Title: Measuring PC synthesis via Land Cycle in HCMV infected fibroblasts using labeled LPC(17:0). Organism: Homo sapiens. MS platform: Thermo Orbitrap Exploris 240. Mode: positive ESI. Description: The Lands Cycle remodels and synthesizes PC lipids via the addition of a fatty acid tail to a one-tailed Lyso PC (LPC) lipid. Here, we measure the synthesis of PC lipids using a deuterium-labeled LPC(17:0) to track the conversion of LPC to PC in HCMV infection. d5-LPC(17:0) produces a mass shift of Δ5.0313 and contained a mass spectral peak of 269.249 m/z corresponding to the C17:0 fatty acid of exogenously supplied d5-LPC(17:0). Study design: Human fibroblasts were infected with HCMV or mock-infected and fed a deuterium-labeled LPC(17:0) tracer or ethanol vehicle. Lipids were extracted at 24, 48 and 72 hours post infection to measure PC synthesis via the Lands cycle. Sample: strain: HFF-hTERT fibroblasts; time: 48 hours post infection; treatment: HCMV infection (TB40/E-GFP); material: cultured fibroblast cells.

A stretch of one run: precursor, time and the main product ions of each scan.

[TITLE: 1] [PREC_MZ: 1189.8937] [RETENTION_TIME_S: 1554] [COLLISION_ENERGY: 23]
m/z|int
686.3554|100
408.9323|88
197.0179|87
529.5818|81
$$$$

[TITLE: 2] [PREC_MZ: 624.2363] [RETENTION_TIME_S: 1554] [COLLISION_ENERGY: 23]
m/z|int
369.1231|100
495.7477|73
100.9031|69
384.8752|66
382.9178|62
546.1768|61
249.7604|59
$$$$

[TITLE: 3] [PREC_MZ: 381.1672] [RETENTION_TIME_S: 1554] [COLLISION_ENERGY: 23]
m/z|int
381.1671|100
228.8467|7
83.0620|7
250.2765|7
291.7258|7
363.7868|7
358.9656|6
130.0436|6
$$$$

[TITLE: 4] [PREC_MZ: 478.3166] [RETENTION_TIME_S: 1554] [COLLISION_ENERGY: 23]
m/z|int
202.0659|100
271.2778|46
57.8937|43
95.0321|39
71.0547|39
336.3204|39
63.9222|37
62.0011|36
$$$$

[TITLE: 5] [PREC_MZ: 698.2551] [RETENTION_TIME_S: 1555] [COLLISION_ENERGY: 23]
m/z|int
221.0846|100
295.1030|96
369.1221|70
198.9594|60
328.8733|54
118.8565|54
96.0107|52
232.1697|51
106.9434|51
213.8690|51
$$$$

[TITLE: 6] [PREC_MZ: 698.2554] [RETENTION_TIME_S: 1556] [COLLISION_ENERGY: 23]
m/z|int
583.8553|100
244.9446|93
622.3073|92
146.1772|90
384.2981|89
292.1259|87
178.8616|85
321.9672|83
139.8623|81
117.9690|76
115.8526|74
101.8808|71
$$$$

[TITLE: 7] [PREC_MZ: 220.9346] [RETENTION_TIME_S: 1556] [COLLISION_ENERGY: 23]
m/z|int
90.9767|100
146.1358|23
83.9259|22
155.0337|22
74.0957|20
$$$$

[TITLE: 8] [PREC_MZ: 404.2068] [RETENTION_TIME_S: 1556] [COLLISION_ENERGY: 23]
m/z|int
84.2280|100
335.2579|98
318.0801|90
61.0605|87
191.5750|86
80.2244|80
$$$$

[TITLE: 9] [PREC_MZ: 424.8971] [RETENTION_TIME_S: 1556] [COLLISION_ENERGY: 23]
m/z|int
323.0248|100
130.1592|93
195.7998|92
246.9278|91
350.9825|86
342.1000|82
78.9380|82
$$$$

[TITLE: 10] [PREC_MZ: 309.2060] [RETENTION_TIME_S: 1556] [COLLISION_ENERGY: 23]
m/z|int
123.6860|100
108.4103|98
57.0420|94
189.7040|93
263.6164|93
123.6401|91
172.6380|89
242.2303|89
56.9881|87
142.3377|85
100.7518|72
$$$$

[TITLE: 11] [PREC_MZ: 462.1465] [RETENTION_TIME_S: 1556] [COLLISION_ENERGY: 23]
m/z|int
300.1310|100
454.7529|94
128.8483|94
271.9228|93
156.1985|92
264.2707|91
$$$$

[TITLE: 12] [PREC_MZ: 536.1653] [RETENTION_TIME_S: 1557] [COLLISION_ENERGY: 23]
m/z|int
299.0610|100
415.0381|49
503.1072|30
281.0511|22
175.9716|22
83.9801|21
487.1125|20
187.0184|19
167.0563|19
313.8879|19
239.1502|19
69.8845|17
$$$$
